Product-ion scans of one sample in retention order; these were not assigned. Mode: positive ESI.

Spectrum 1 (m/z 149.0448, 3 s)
91.058,999
73.047,433
149.045,415
93.037,383
75.027,373
121.028,363
115.970,333
116.967,212
58.030,110
108.925,105

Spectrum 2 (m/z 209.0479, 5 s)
203.939,999
185.927,254
209.048,158
143.965,128
75.957,120

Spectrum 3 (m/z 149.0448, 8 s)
91.058,999
149.044,545
93.037,449
121.028,426
73.047,364
115.970,268
75.027,260
116.966,191
65.039,165
138.986,161

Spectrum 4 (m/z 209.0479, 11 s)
203.938,999
185.927,251
209.048,161
85.889,152

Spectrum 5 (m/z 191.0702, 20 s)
117.070,999
191.069,744
97.029,720
125.024,670
109.029,669
173.059,597
115.055,531
160.052,474
121.029,427
161.060,402

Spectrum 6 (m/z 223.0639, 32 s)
223.061,999
91.058,325
163.039,274
177.055,248
73.047,175
207.033,173
205.050,162
149.060,139
109.066,139
135.044,120

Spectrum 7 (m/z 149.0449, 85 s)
91.058,999
149.045,654
73.047,631
93.037,501
121.029,487
75.027,401
115.970,233
121.065,220
138.986,108
65.039,95

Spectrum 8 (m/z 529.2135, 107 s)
501.218,999
337.086,659
219.088,213
219.061,209
193.133,165
70.066,119
309.093,115
137.071,96
291.081,93
50.970,53

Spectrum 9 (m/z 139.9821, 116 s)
116.966,999
139.982,511
80.946,209
98.956,74
112.076,54
74.097,41
94.065,36
69.070,33
95.050,33
108.043,25

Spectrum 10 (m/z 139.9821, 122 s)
116.966,999
139.982,540
80.946,209
112.076,111
98.956,71
69.071,49
84.081,33
94.065,33
67.055,29
95.049,28

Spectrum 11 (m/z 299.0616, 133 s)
267.113,999
299.061,579
223.087,332
218.817,171
249.102,128
283.029,116
211.087,107
218.843,69
185.071,65
285.028,61

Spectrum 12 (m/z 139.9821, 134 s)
116.966,999
139.982,565
80.946,229
74.097,115
98.956,84
94.065,41
57.935,32
120.097,27
67.055,27
94.074,24

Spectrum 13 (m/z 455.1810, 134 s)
455.182,999
279.113,697
423.154,675
261.102,408
195.055,87
127.040,71
81.019,44
61.025,42

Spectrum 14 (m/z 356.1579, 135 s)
356.158,999
303.336,120
254.164,63

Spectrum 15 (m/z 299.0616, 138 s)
267.113,999
299.062,390
223.086,297
249.102,106
211.086,104
283.028,86
185.071,56
281.091,41
221.832,41
221.807,38

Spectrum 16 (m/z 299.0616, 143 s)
267.113,999
299.061,632
223.086,321
281.090,221
221.041,184
271.106,120
249.102,118
283.030,116
211.086,90
285.027,78

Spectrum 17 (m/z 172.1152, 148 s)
93.037,999
121.068,918
75.027,370
149.099,224
79.022,148
61.011,86
107.053,62
144.082,57
95.016,56
89.071,35

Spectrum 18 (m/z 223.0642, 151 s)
223.061,999
177.054,228
91.058,199
205.050,126
93.055,122
209.012,117
195.066,117
207.035,108
149.059,103
127.039,96

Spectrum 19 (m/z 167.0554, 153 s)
167.056,999
121.101,956
93.070,855
121.084,847
149.059,790
121.065,770
107.086,685
81.070,627
116.966,572
139.123,493

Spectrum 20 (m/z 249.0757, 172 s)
249.075,999
203.070,283
207.085,173
204.077,66
206.081,27
161.095,21
93.989,18

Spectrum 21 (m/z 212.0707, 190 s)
156.081,999
184.076,310
129.070,183
212.071,114

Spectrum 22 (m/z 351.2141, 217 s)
351.214,999
218.257,362
303.328,79
333.200,63
298.893,56
305.088,54
107.949,42

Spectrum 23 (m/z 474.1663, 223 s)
348.134,999
302.129,276
330.125,253
304.142,35
288.112,26

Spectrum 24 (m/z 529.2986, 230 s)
529.298,999
353.230,390
497.272,364
511.289,325
70.066,174
86.097,100

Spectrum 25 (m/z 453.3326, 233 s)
453.332,999
270.207,320
221.109,280
58.066,111
393.180,98
214.107,91
432.901,77
81.070,73
254.137,67
292.294,64

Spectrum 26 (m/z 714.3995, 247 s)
245.047,999
367.157,547
349.146,480
267.068,464
385.167,327
384.167,298
285.079,277
366.155,177
332.143,119
399.146,112

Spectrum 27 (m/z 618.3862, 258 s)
70.066,999
263.139,749
74.097,210
72.081,200
222.260,64
565.451,23
57.071,22
263.171,21
263.106,21
144.118,20

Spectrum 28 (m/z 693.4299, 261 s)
363.189,999
353.229,377
219.921,288
250.106,235
303.331,63
194.117,53
339.695,50
81.904,49

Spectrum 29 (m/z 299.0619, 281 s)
217.798,999
181.013,665
145.028,160
285.028,135
243.066,117
271.062,111
97.124,100
282.181,93

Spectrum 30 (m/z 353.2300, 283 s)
353.230,999
335.218,101
303.320,56
112.981,31

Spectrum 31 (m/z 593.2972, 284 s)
70.066,999
263.139,428
86.097,327
218.964,183
593.289,45
303.321,32
583.097,26
448.697,25
446.223,21
472.508,20

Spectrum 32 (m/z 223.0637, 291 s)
223.062,999
163.147,809
91.058,745
149.132,674
95.086,620
121.101,532
57.071,419
73.047,404
81.070,403
135.080,383

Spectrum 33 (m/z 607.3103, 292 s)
494.226,999
607.310,959
397.173,355
284.090,190
351.167,158
138.053,111
473.212,50
164.045,44
566.886,42
379.168,42

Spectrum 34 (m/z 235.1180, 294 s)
171.014,999
225.097,924
197.066,922
169.035,857
199.045,534
155.019,500
227.076,345
183.050,308
156.998,135
151.024,117

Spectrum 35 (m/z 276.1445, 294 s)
225.097,999
253.129,854
197.066,614
171.014,459
199.045,405
169.034,343
227.077,316
155.019,206
183.050,197
222.245,62

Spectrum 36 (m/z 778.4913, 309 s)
364.288,999
218.010,396
168.069,108
303.333,76
619.788,49
96.895,42
115.922,41
84.994,37

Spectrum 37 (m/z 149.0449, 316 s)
91.058,999
121.029,736
149.044,520
93.037,420
73.047,310
75.027,207
121.038,195
65.039,194
107.084,131
80.072,117

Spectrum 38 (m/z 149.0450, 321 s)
91.058,999
121.029,524
149.045,444
73.047,420
93.037,386
75.027,287
121.064,166
65.039,131
115.970,115
112.109,103

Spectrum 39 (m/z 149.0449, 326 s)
91.058,999
121.029,674
93.037,523
149.045,487
73.047,392
75.027,296
65.039,215
107.087,174
123.024,149
115.971,139

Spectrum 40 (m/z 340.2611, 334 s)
74.097,999
98.984,440
57.071,119
314.095,78
303.324,63
155.046,57
275.337,41

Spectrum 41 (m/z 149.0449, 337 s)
91.058,999
121.028,600
73.047,542
149.045,435
93.037,387
75.027,337
65.039,253
121.038,157
69.935,127
85.942,124

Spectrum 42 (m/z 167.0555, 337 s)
167.055,999
125.107,767
139.124,706
164.202,608
66.979,598
133.946,550
107.086,529

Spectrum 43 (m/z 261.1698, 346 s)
169.035,999
197.066,984
225.097,866
171.014,710
251.149,624
223.118,493
199.045,491
253.128,343
195.087,320
227.076,268

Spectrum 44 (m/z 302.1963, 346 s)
279.180,999
225.097,739
197.066,677
251.149,654
169.035,434
253.128,430
223.118,380
171.014,343
199.045,339
237.134,234

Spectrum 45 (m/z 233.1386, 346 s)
169.035,999
197.066,499
223.118,448
195.087,424
167.055,293
171.014,276
225.097,199
151.024,136
199.045,122
223.085,95

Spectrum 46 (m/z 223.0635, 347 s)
219.855,999
223.062,348
91.058,294
57.071,168
172.795,158

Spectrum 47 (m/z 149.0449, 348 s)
91.058,999
121.029,751
149.045,496
73.047,459
93.037,403
121.039,296
75.027,284
65.039,194
93.070,162
107.051,133

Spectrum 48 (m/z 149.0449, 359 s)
121.028,999
91.058,840
149.045,453
65.039,345
73.047,316
121.038,292
93.037,249
75.027,218
84.073,144

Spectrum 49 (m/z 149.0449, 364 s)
121.029,999
91.058,627
121.039,320
149.045,301
65.039,259
73.047,200
75.027,167
57.926,148

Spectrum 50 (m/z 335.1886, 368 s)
229.001,999
227.022,748
267.090,681
283.085,651
255.053,566
225.043,556
257.033,514
335.188,494
239.058,486
211.027,427

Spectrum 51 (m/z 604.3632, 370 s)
74.097,999
119.086,747
217.788,593
217.814,225
133.064,146
303.333,129
57.071,82
593.659,77
245.772,71

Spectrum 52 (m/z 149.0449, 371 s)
91.058,999
121.028,819
149.045,608
73.048,573
93.037,552

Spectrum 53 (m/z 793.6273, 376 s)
81.019,999
250.178,615
221.175,310
94.026,278
164.104,164
150.088,156
206.151,116
266.171,114
74.097,99
178.121,94

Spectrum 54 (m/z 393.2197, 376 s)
329.177,999
347.188,526
309.151,263
307.136,227
327.161,208
311.167,132
325.145,87
224.249,63
352.192,52
329.222,48

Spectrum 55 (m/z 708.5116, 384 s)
495.266,999
439.203,765
551.328,556
383.140,405
607.393,374
57.071,228
327.078,174
74.097,145
303.342,78
303.309,59

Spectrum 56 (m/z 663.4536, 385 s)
495.266,999
439.203,636
383.141,483
327.078,391
551.328,357
57.071,249
607.390,94
251.047,42
55.028,36
147.117,22

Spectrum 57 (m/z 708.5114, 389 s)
495.266,999
439.203,603
551.328,517
383.141,415
607.391,299
327.078,210
57.071,148
663.455,88
55.028,40

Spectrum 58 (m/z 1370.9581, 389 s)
495.265,999
607.391,575
439.203,551
551.328,500
663.452,360
383.141,234
327.079,101
495.182,46
607.284,40
551.239,38

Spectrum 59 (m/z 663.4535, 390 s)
495.266,999
439.203,670
383.141,606
327.078,508
551.328,355
57.071,294
607.391,77
251.047,42
55.028,34
147.117,26

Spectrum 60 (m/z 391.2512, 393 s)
313.095,999
391.251,960
297.100,895
323.152,776
281.106,699
339.147,672
285.064,528
253.074,515
255.054,478
269.069,460

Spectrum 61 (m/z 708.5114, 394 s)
495.266,999
439.203,626
551.328,458
383.141,423
607.390,260
327.078,230
57.071,180
663.456,60
55.028,37

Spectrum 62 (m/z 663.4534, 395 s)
495.266,999
439.203,628
383.141,465
551.328,407
327.078,340
57.071,217
607.393,92
55.028,34
251.046,34
147.116,21

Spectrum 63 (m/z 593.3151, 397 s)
593.315,999
551.263,197
181.993,61
195.000,53
149.091,53

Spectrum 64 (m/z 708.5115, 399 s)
495.266,999
439.203,630
551.329,593
383.140,381
607.392,345
327.078,207
57.070,143
663.451,84
74.097,74
551.240,44

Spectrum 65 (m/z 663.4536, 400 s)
495.266,999
439.203,611
383.140,533
551.328,420
327.078,403
57.071,276
222.105,178
607.389,80
55.028,50
152.810,41

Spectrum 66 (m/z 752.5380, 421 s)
74.097,999
661.434,228
493.250,198
57.071,190
549.315,162
605.369,145
437.187,124
708.022,77
372.943,68
87.936,67

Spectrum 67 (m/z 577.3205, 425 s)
577.320,999
217.754,385
217.786,76
217.873,54
529.279,53
431.406,51
84.092,48

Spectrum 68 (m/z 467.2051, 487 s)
467.205,999
198.965,854
355.080,722
311.089,442
242.955,416
62.982,313
303.324,40
155.872,36
163.955,32
138.948,32

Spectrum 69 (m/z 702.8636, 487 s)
226.952,999
90.977,650
158.964,580
222.749,54
222.775,49
362.922,41
303.340,27

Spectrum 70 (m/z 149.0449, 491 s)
91.058,999
121.029,836
149.045,534
93.037,485
73.047,447
67.904,281
120.098,251

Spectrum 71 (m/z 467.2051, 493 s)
467.205,999
198.964,778
355.079,586
311.090,400
242.954,343
62.982,257
303.323,63
168.919,52

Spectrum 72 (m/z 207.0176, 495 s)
115.964,999
133.975,583
184.002,133
116.972,117
165.113,57
156.991,53
124.087,30
142.974,27
148.087,21
83.061,20

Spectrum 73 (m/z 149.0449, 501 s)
91.058,999
121.029,677
93.037,496
73.047,418
149.045,355
75.027,244
65.039,223
113.964,212
107.907,192
121.039,183

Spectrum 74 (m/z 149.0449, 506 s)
91.058,999
121.029,636
149.045,604
93.037,470
73.047,387
75.027,311
131.975,250
121.038,189
65.039,185
115.970,185

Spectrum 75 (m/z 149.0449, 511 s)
91.058,999
93.037,490
73.047,438
121.028,392
149.045,380
107.906,303
113.964,258
115.970,252
75.027,244
72.938,155

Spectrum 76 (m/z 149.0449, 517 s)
91.058,999
121.029,500
93.037,497
149.045,479
115.970,414
73.047,380
143.927,255
75.027,237
131.974,208
107.906,203

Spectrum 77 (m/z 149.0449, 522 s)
91.058,999
121.028,576
73.047,548
93.037,432
149.045,424
107.906,396
143.927,344
75.027,294
115.970,289
138.987,239

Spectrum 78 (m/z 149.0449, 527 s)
91.058,999
149.045,539
93.037,411
73.047,389
115.970,377
121.029,350
107.906,288
143.927,233
113.963,141
65.039,140

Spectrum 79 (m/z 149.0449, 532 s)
91.058,999
93.037,557
149.045,529
121.028,429
73.047,414
75.027,277
143.928,264
107.906,258
115.970,224
116.967,219

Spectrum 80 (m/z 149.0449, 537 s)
91.058,999
149.044,685
93.038,547
73.047,472
121.029,453
115.970,380
75.027,284
143.928,193
107.906,170
116.967,167

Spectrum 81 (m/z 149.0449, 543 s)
91.058,999
93.037,343
149.045,337
73.047,336
121.029,274
115.970,253
75.027,223
116.966,169
65.039,128
107.906,100

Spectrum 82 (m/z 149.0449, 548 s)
91.058,999
93.037,536
149.045,518
121.029,472
73.047,316
115.970,267
75.027,209
107.906,191
116.966,135
121.039,106

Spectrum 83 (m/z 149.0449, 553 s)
91.058,999
149.045,631
93.037,465
73.047,443
121.029,361
115.970,326
75.027,265
65.039,188
116.966,158
121.039,154

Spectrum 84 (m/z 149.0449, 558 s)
91.058,999
73.048,528
149.044,524
93.037,468
121.028,434
115.970,305
75.027,246
116.966,219
107.906,200
143.928,132

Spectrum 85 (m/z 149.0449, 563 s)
91.058,999
93.038,522
149.044,516
73.047,506
121.029,403
115.970,293
75.027,263
116.966,216
107.906,216
143.927,149

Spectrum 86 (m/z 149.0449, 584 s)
91.058,999
149.045,599
73.047,415
93.038,394
121.029,292
75.027,253
115.970,217
116.966,125
121.065,112
138.987,110

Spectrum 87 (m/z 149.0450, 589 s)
91.058,999
73.047,541
149.044,489
93.037,457
121.029,324
75.027,238
115.970,234
116.967,108
143.927,102
65.039,98

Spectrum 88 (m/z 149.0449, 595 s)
91.058,999
149.045,583
73.048,454
93.037,449
121.029,405
115.970,336
75.027,289
121.039,128
116.966,126
139.983,112

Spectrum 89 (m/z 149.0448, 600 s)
91.058,999
149.044,595
73.048,515
93.038,490
121.029,344
115.970,304
75.027,260
65.039,166
138.987,138
116.966,121

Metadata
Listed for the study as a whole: Botrytis cinerea, Bacillus subtilis
Mass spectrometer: Q Exactive HF
Study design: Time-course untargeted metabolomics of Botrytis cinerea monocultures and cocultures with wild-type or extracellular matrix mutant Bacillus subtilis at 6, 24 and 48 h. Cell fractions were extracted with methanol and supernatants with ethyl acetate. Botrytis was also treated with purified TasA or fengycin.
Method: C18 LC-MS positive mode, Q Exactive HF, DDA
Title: Botrytis-Bacillus - Interaction
